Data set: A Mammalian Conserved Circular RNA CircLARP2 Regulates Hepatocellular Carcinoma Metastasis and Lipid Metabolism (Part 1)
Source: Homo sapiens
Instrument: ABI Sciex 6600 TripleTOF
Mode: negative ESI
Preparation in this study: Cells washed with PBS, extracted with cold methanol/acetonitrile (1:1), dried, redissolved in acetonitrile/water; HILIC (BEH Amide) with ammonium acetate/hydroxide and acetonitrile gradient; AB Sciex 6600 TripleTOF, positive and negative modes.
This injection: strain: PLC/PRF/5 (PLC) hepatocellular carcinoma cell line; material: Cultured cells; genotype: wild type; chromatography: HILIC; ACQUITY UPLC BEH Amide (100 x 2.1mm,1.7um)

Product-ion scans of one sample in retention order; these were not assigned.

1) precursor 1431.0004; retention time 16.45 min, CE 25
78.958|100 / 152.996|68 / 253.218|78 / 254.221|53 / 279.235|59 / 280.237|72 / 281.247|97 / 282.250|77 /
283.255|58 / 301.903|60

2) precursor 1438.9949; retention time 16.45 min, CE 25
78.958|56 / 152.996|99 / 253.218|67 / 267.233|37 / 279.235|66 / 280.238|27 / 281.249|100 / 282.253|23 /
389.215|25 / 1438.977|35

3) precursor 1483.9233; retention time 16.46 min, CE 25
83.976|40 / 101.919|41 / 344.951|71 / 436.996|100 / 891.405|62 / 1006.818|45

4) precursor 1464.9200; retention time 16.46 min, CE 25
78.958|26 / 152.996|82 / 216.754|34 / 228.939|22 / 253.218|63 / 279.235|100 / 280.237|25 / 281.249|96 /
282.252|41 / 389.213|31

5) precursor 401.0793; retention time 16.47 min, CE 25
111.850|20 / 138.887|17 / 313.099|40 / 331.110|100 / 357.091|83 / 359.718|23

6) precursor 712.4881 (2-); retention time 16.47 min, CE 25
95.926|14 / 110.983|17 / 165.225|18 / 253.219|46 / 279.234|47 / 281.250|100 / 521.042|16 / 616.939|16 /
748.903|17 / 826.326|26

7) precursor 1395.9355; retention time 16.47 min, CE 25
137.942|19 / 152.996|34 / 227.201|24 / 253.218|100 / 255.234|58 / 281.250|62 / 301.897|32 / 389.212|29 /
391.223|24 / 801.419|19

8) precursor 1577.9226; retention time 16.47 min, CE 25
82.796|70 / 104.683|67 / 217.777|88 / 326.018|86 / 326.934|71 / 412.931|100 / 525.932|84 / 711.055|82 /
776.773|81 / 1212.718|91

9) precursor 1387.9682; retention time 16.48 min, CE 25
78.958|58 / 152.995|97 / 241.219|31 / 253.218|100 / 267.233|20 / 269.250|31 / 281.249|66 / 389.211|39 /
407.221|19 / 1387.955|27

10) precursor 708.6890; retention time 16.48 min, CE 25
79.829|79 / 244.109|93 / 265.062|98 / 456.099|100

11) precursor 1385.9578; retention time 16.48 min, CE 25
78.958|45 / 152.996|55 / 215.071|26 / 253.218|100 / 267.235|39 / 281.250|56 / 389.212|21 / 519.859|19 /
1333.052|21 / 1385.964|25

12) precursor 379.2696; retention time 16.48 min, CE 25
154.190|14 / 174.956|100 / 174.972|18 / 174.978|15 / 262.716|15 / 311.166|20 / 371.107|15

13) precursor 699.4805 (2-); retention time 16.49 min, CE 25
113.361|27 / 217.412|25 / 253.219|48 / 281.250|100 / 296.317|28 / 389.209|37 / 435.248|26 / 610.962|28 /
697.439|25 / 699.488|28

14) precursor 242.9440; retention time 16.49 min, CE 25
146.961|27 / 174.956|100

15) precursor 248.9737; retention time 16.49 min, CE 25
112.985|18 / 248.974|100

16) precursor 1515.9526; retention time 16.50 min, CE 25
152.995|40 / 253.217|64 / 279.232|63 / 281.250|100 / 389.214|15 / 415.230|16 / 417.244|15 / 829.443|23 /
855.458|19 / 1447.977|69

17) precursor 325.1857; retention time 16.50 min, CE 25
109.916|2 / 191.138|2 / 215.950|5 / 300.165|3 / 325.185|100

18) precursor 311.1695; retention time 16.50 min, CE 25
146.960|6 / 174.956|73 / 201.974|3 / 223.040|10 / 241.051|10 / 267.031|11 / 311.169|100

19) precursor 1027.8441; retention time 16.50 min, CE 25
141.138|29 / 168.043|40 / 427.069|32 / 498.190|22 / 585.057|27 / 669.544|28 / 683.553|39 / 717.911|28 /
967.828|100 / 978.763|31

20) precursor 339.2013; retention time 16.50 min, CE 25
76.987|4 / 105.127|4 / 339.200|100

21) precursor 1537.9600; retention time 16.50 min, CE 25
84.200|34 / 118.945|44 / 127.067|38 / 214.950|100 / 279.188|33 / 285.685|35 / 285.721|38 / 523.696|48 /
566.815|41

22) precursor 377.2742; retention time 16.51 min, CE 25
82.225|82 / 185.456|85 / 192.694|79 / 234.557|100

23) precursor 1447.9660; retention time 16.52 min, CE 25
152.995|38 / 253.218|67 / 279.234|69 / 281.250|100 / 389.211|13 / 415.227|15 / 417.240|14 / 829.445|26 /
855.460|23 / 1447.965|61

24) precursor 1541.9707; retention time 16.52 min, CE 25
78.958|14 / 152.996|45 / 253.219|15 / 279.233|100 / 281.250|76 / 415.226|27 / 419.431|14 / 419.500|13 /
855.460|33 / 1473.972|71

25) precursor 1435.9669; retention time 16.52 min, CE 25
78.958|16 / 152.996|44 / 253.218|90 / 267.235|63 / 281.250|100 / 389.213|14 / 403.229|16 / 829.447|27 /
843.455|29 / 1435.972|80

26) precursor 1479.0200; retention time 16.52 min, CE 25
78.958|70 / 152.995|92 / 279.234|91 / 280.237|30 / 281.250|100 / 282.254|29 / 305.249|53 / 306.253|17 /
415.229|28 / 697.485|22

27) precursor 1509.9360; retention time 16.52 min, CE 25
82.065|27 / 151.051|30 / 288.922|43 / 297.929|30 / 301.947|65 / 344.947|43 / 418.986|32 / 419.596|30 /
436.997|100 / 1509.933|53

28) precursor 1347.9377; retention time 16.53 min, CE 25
78.958|42 / 152.996|66 / 227.204|50 / 253.219|57 / 255.232|100 / 281.250|32 / 301.898|53 / 1347.926|27

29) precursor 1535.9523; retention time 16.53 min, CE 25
111.156|46 / 281.248|70 / 294.982|49 / 326.938|63 / 344.944|76 / 436.997|100 / 539.141|51 / 957.738|57

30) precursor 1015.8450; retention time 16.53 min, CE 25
168.043|39 / 283.268|49 / 671.557|54 / 955.827|100

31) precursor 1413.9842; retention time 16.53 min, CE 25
78.958|47 / 152.995|78 / 253.218|99 / 267.234|68 / 281.250|100 / 389.211|35 / 403.227|23 / 671.469|30 /
685.484|30 / 1413.986|22

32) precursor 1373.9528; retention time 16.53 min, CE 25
78.958|39 / 152.995|72 / 227.202|21 / 253.218|100 / 255.234|52 / 281.249|63 / 389.211|32 / 391.226|19 /
645.453|18 / 671.472|18

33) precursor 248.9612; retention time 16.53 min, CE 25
112.985|100 / 180.972|3

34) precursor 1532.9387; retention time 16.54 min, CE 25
185.668|52 / 233.262|42 / 233.824|43 / 279.234|59 / 281.250|100 / 487.790|47 / 585.223|41 / 691.006|49 /
878.771|64 / 885.120|44

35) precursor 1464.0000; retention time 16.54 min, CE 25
78.958|29 / 152.995|61 / 253.217|24 / 267.234|30 / 279.234|40 / 281.249|100 / 415.234|14 / 417.243|21 /
964.221|11 / 1168.075|12

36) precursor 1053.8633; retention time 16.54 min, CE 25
82.089|32 / 197.018|32 / 288.206|44 / 425.923|48 / 993.846|100

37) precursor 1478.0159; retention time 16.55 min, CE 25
78.958|46 / 152.996|67 / 279.234|78 / 281.249|100 / 305.250|47 / 415.227|23 / 417.244|23 / 441.245|13 /
697.483|18 / 723.501|20

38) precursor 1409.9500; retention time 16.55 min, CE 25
152.996|52 / 227.202|20 / 253.219|86 / 255.235|48 / 267.234|41 / 281.251|100 / 301.952|27 / 389.212|24 /
829.450|31 / 1409.961|78

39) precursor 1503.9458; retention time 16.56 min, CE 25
78.958|23 / 152.996|41 / 215.864|15 / 253.218|48 / 267.235|30 / 281.250|100 / 282.253|18 / 417.246|17 /
829.437|13 / 1435.959|53

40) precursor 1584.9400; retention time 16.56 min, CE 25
76.115|76 / 172.116|93 / 208.198|100 / 281.254|86

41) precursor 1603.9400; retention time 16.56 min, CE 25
88.294|68 / 215.422|69 / 771.359|95 / 1216.305|96 / 1327.992|100 / 1525.733|92

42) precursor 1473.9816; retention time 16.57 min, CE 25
78.958|11 / 152.995|39 / 253.218|15 / 279.234|94 / 281.250|100 / 305.249|14 / 415.227|21 / 417.244|16 /
855.462|27 / 1473.976|42

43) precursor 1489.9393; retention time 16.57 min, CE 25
78.958|18 / 92.875|29 / 152.995|49 / 253.218|71 / 279.234|61 / 281.248|100 / 287.320|23 / 1421.936|48

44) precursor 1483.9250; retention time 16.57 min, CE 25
88.581|74 / 98.797|90 / 104.971|90 / 136.519|81 / 216.161|100 / 363.151|90

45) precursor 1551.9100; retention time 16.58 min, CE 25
84.831|77 / 106.244|77 / 127.615|71 / 159.984|68 / 235.498|87 / 316.716|75 / 340.097|100 / 363.947|81 /
369.738|78 / 565.262|73

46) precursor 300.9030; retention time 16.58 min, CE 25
161.544|13 / 164.927|100 / 174.956|19 / 217.799|15

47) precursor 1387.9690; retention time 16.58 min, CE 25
78.958|61 / 152.995|100 / 241.218|30 / 253.218|94 / 255.234|57 / 267.234|49 / 281.250|86 / 389.212|28 /
391.227|24 / 1387.962|28

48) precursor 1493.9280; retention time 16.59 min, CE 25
127.079|82 / 146.150|77 / 216.268|83 / 253.217|86 / 284.310|71 / 432.799|86 / 449.080|74 / 851.213|88 /
966.059|84 / 1281.056|100

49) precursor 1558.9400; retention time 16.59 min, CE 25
78.561|78 / 128.234|85 / 181.640|80 / 643.491|100 / 1183.216|88

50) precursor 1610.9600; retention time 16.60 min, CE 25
106.184|66 / 227.643|75 / 243.553|74 / 281.249|95 / 1003.087|83 / 1474.962|100

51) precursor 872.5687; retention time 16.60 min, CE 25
112.985|100 / 195.758|55 / 344.333|61 / 434.724|48 / 487.616|53

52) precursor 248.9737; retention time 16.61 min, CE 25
112.985|53 / 180.974|2 / 248.974|100

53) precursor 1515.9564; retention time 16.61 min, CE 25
152.995|49 / 253.218|74 / 279.234|90 / 281.250|100 / 296.031|29 / 495.579|27 / 631.429|30 / 855.456|36 /
945.234|30 / 1447.962|97

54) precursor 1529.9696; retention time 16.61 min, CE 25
95.314|22 / 152.996|33 / 215.744|46 / 253.219|25 / 267.234|54 / 279.234|71 / 281.251|100 / 855.462|33 /
1206.088|22 / 1461.977|64

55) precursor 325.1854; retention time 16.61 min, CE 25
135.922|2 / 189.008|5 / 199.084|3 / 216.036|3 / 325.185|100

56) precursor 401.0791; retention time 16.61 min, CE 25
112.985|59 / 123.955|15 / 176.940|16 / 269.790|17 / 313.099|33 / 331.109|100 / 357.089|80

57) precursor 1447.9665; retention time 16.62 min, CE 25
152.996|44 / 253.218|63 / 279.234|69 / 281.250|100 / 389.212|16 / 415.228|14 / 417.243|15 / 829.441|25 /
855.457|21 / 1447.953|52

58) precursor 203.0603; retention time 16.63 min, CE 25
113.060|3 / 114.938|13 / 115.920|6 / 118.966|8 / 156.999|6 / 158.998|5 / 160.892|12 / 161.013|100 /
203.060|25

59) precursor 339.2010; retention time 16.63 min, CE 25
186.114|3 / 251.893|3 / 339.201|100

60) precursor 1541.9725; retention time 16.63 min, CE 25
152.996|42 / 279.235|48 / 281.250|100 / 301.903|53 / 1032.165|41 / 1039.881|28 / 1285.290|31 / 1311.190|29 /
1418.473|29 / 1473.989|57

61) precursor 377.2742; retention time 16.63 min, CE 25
200.923|65 / 216.124|100 / 257.589|70

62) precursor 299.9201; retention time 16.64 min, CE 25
112.985|32 / 187.942|100 / 207.785|13 / 231.933|36

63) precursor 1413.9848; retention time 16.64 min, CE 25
78.958|49 / 152.995|78 / 253.218|77 / 267.234|68 / 281.250|100 / 389.211|28 / 417.243|23 / 671.468|22 /
685.485|22 / 1413.984|22

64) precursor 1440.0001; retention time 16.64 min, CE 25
78.958|47 / 152.995|80 / 267.234|66 / 279.234|84 / 281.250|100 / 403.227|20 / 415.227|29 / 417.243|22 /
685.484|24 / 697.484|23

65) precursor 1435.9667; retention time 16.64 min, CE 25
78.958|16 / 152.995|40 / 253.218|77 / 267.234|59 / 279.234|17 / 281.250|100 / 389.212|17 / 829.445|22 /
843.461|25 / 1435.965|71

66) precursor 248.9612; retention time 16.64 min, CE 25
112.985|100 / 180.973|3

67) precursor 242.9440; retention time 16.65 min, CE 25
146.961|24 / 174.956|100

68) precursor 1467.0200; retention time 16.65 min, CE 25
78.958|72 / 152.995|100 / 267.234|24 / 279.233|87 / 280.237|32 / 281.249|94 / 282.253|26 / 295.265|32 /
301.954|23 / 415.231|28

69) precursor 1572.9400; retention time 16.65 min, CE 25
79.643|48 / 88.166|42 / 99.614|47 / 281.250|100 / 487.305|53 / 508.625|53 / 606.184|58 / 1337.630|65 /
1436.983|64 / 1510.867|61

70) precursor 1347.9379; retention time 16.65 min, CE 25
84.971|77 / 253.218|88 / 254.111|75 / 295.913|78 / 365.710|78 / 419.512|100 / 723.013|90

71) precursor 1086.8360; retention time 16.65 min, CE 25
101.047|25 / 102.872|24 / 114.900|34 / 281.250|96 / 283.266|46 / 301.946|100 / 458.447|31 / 517.117|28

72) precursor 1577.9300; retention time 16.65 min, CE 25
79.078|80 / 84.444|89 / 95.659|75 / 118.984|74 / 158.650|66 / 170.109|75 / 383.517|77 / 551.150|75 /
912.294|90 / 955.158|100

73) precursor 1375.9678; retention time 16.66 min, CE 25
78.958|48 / 152.995|76 / 227.202|62 / 253.218|24 / 255.234|100 / 281.249|82 / 391.227|44 / 645.452|32 /
673.485|28 / 1375.970|25

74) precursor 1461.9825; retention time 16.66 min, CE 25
152.995|34 / 253.218|16 / 267.234|55 / 279.234|74 / 281.249|100 / 403.225|11 / 415.231|16 / 843.465|24 /
855.455|21 / 1461.982|48

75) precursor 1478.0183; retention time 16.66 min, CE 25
78.958|31 / 152.995|67 / 279.233|56 / 281.249|100 / 305.249|25 / 415.226|17 / 417.243|29 / 435.255|11 /
697.482|12 / 721.485|11

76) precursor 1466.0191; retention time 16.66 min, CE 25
78.958|50 / 152.995|92 / 253.218|17 / 267.235|22 / 279.234|100 / 281.250|91 / 295.266|24 / 305.250|20 /
415.229|30 / 417.244|23

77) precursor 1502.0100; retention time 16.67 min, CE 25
78.958|25 / 99.471|18 / 108.813|18 / 142.238|17 / 152.995|44 / 279.231|17 / 281.249|100 / 301.948|35 /
417.243|22 / 627.943|17

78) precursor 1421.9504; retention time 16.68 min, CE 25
152.996|48 / 253.218|100 / 255.234|15 / 281.250|71 / 301.951|23 / 389.212|17 / 751.371|13 / 829.450|39 /
1318.097|13 / 1421.960|52

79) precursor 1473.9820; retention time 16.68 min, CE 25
78.958|20 / 152.995|30 / 253.217|24 / 279.235|68 / 281.250|100 / 371.212|15 / 447.729|16 / 511.137|16 /
855.473|18 / 1473.978|54

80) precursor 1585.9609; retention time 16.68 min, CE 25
107.355|28 / 253.218|77 / 281.250|100 / 624.938|38 / 784.443|35 / 1144.689|35 / 1368.885|35 / 1449.987|84 /
1494.817|37

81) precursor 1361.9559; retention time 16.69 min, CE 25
152.996|100 / 215.080|94 / 253.219|56 / 276.969|51 / 577.022|60 / 754.249|56 / 946.673|59 / 1095.376|57

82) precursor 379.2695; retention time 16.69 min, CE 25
87.123|10 / 118.142|11 / 174.956|100 / 177.065|12 / 311.170|27

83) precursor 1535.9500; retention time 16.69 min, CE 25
97.590|62 / 203.511|64 / 217.789|100 / 256.537|75 / 281.250|100 / 697.308|90

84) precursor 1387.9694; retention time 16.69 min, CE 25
78.958|47 / 152.996|100 / 253.217|71 / 255.234|44 / 267.234|39 / 281.249|73 / 301.950|33 / 389.211|32 /
391.227|25 / 1387.970|27

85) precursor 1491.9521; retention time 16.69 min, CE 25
78.958|26 / 152.995|56 / 253.217|60 / 255.234|67 / 281.250|100 / 417.243|17 / 829.444|19 / 831.461|19 /
1423.964|75 / 1456.332|17

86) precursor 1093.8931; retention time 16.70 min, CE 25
78.958|14 / 168.043|33 / 255.232|14 / 281.248|39 / 283.265|12 / 751.613|33 / 777.635|19 / 779.646|22 /
1033.873|100 / 1034.854|12

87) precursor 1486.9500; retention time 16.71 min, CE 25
215.852|76 / 301.944|57 / 344.948|85 / 346.688|56 / 436.995|100 / 1144.861|62 / 1392.505|55 / 1486.946|92

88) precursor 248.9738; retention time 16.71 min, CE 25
112.985|14 / 180.973|1 / 248.974|100

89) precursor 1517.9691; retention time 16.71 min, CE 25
78.959|9 / 152.996|23 / 253.219|45 / 281.250|100 / 301.949|11 / 389.214|10 / 417.244|11 / 829.441|18 /
857.482|14 / 1449.984|50

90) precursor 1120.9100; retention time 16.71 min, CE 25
281.251|45 / 301.899|100 / 383.243|36 / 831.293|42 / 1027.681|44 / 1060.885|92

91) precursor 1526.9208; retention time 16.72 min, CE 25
176.403|60 / 281.249|78 / 284.546|55 / 301.898|100 / 419.861|64 / 593.658|58 / 634.217|58 / 660.760|68 /
797.971|67 / 1190.443|77

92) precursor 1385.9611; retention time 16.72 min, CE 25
78.959|33 / 152.996|37 / 214.951|65 / 253.218|100 / 307.347|32 / 405.852|32 / 454.835|34 / 589.348|43

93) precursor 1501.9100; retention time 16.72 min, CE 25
78.958|48 / 94.478|48 / 95.419|50 / 281.251|100 / 301.902|73 / 371.251|54 / 633.883|56 / 645.706|47 /
784.665|50 / 1351.100|68

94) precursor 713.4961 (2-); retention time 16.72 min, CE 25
91.121|11 / 104.166|12 / 116.105|11 / 117.996|11 / 188.171|11 / 204.370|11 / 253.219|16 / 281.249|100 /
417.246|17 / 1341.403|13

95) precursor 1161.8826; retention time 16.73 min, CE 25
85.005|32 / 112.985|100 / 190.771|44 / 438.100|41 / 973.982|47

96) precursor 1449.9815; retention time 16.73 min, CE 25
152.996|23 / 253.218|43 / 255.233|7 / 279.234|8 / 281.250|100 / 389.211|9 / 417.243|16 / 829.443|16 /
857.474|14 / 1449.982|36

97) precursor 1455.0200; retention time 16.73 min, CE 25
78.958|33 / 152.995|52 / 279.234|48 / 280.237|13 / 281.250|100 / 282.253|28 / 415.227|16 / 417.242|25 /
697.484|11 / 1455.018|13

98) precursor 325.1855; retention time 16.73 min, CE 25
76.876|4 / 266.074|4 / 301.902|7 / 325.185|100

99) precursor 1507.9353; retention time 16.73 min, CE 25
77.534|41 / 128.245|42 / 141.914|41 / 253.218|47 / 281.250|100

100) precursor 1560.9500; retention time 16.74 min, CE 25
83.866|73 / 95.255|69 / 195.480|66 / 240.510|83 / 253.609|100 / 265.081|71 / 281.246|95 / 502.591|88 /
935.936|72 / 1194.105|97

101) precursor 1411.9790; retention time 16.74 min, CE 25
107.077|60 / 148.823|56 / 152.996|87 / 253.219|91 / 279.232|79 / 281.250|100 / 367.245|60 / 465.875|69 /
738.158|88

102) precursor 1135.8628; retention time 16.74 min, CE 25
77.078|21 / 94.855|19 / 105.146|24 / 112.985|100 / 691.521|26 / 722.438|25 / 787.292|26 / 872.935|29

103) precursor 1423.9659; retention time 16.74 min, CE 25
78.958|15 / 152.995|35 / 253.218|67 / 255.234|64 / 281.249|100 / 389.211|16 / 391.228|17 / 829.443|24 /
831.460|21 / 1423.966|60

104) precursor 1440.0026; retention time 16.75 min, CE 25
78.958|46 / 152.996|76 / 253.218|26 / 267.234|58 / 279.234|76 / 281.250|100 / 415.226|22 / 417.244|23 /
685.480|22 / 1439.994|21

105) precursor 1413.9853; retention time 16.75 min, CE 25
78.958|48 / 152.995|73 / 253.217|69 / 267.234|63 / 281.250|100 / 389.212|23 / 403.229|16 / 417.242|25 /
671.468|21 / 685.484|19

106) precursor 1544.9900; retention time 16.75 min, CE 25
89.658|34 / 110.677|31 / 215.943|48 / 279.235|35 / 281.250|100 / 330.017|35 / 595.148|35 / 743.103|32 /
1009.314|42 / 1477.001|38

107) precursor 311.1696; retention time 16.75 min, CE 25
76.946|3 / 121.039|4 / 144.072|4 / 146.960|4 / 174.955|43 / 223.041|12 / 241.051|9 / 267.031|10 /
301.892|7 / 311.169|100

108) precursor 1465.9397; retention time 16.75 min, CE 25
78.958|19 / 152.995|54 / 253.218|23 / 255.234|12 / 267.233|14 / 279.232|29 / 281.249|100 / 301.897|9 /
305.250|15 / 417.243|14

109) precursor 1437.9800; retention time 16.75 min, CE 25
89.691|61 / 106.351|64 / 132.648|70 / 152.996|100 / 304.299|65 / 704.981|78

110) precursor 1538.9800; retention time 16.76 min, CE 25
76.379|77 / 99.174|76 / 167.600|79 / 184.887|82 / 217.828|96 / 487.166|95 / 520.657|92 / 1088.995|84 /
1173.609|100 / 1357.894|93

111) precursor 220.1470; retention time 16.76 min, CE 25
83.977|8 / 108.923|8 / 158.886|9 / 159.893|8 / 187.889|9 / 220.147|100

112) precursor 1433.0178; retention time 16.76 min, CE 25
78.958|43 / 152.996|81 / 253.219|50 / 254.223|26 / 256.235|24 / 279.234|22 / 281.250|99 / 282.253|100 /
283.255|38 / 1433.005|25

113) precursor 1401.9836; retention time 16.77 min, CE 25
78.958|46 / 152.995|76 / 253.218|75 / 255.234|83 / 281.250|100 / 389.211|28 / 391.227|32 / 671.469|29 /
673.484|27 / 1401.984|23

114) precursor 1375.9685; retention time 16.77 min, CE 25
78.958|34 / 152.995|58 / 227.202|22 / 253.218|33 / 255.234|100 / 281.249|48 / 391.227|39 / 645.452|23 /
673.484|22 / 1375.963|17

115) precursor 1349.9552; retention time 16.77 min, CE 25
78.958|24 / 152.996|35 / 227.202|42 / 255.234|100 / 281.251|25 / 391.229|39 / 409.235|16 / 429.181|14 /
673.477|13 / 975.114|12

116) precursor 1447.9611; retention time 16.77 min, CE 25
104.129|33 / 253.217|75 / 279.233|46 / 281.251|70 / 345.881|34 / 541.974|36 / 752.293|43 / 1447.951|100

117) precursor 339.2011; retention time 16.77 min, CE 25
215.097|10 / 233.885|4 / 258.097|4 / 339.201|100

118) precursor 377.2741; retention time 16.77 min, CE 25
110.844|36 / 214.139|100 / 230.943|39 / 316.277|37
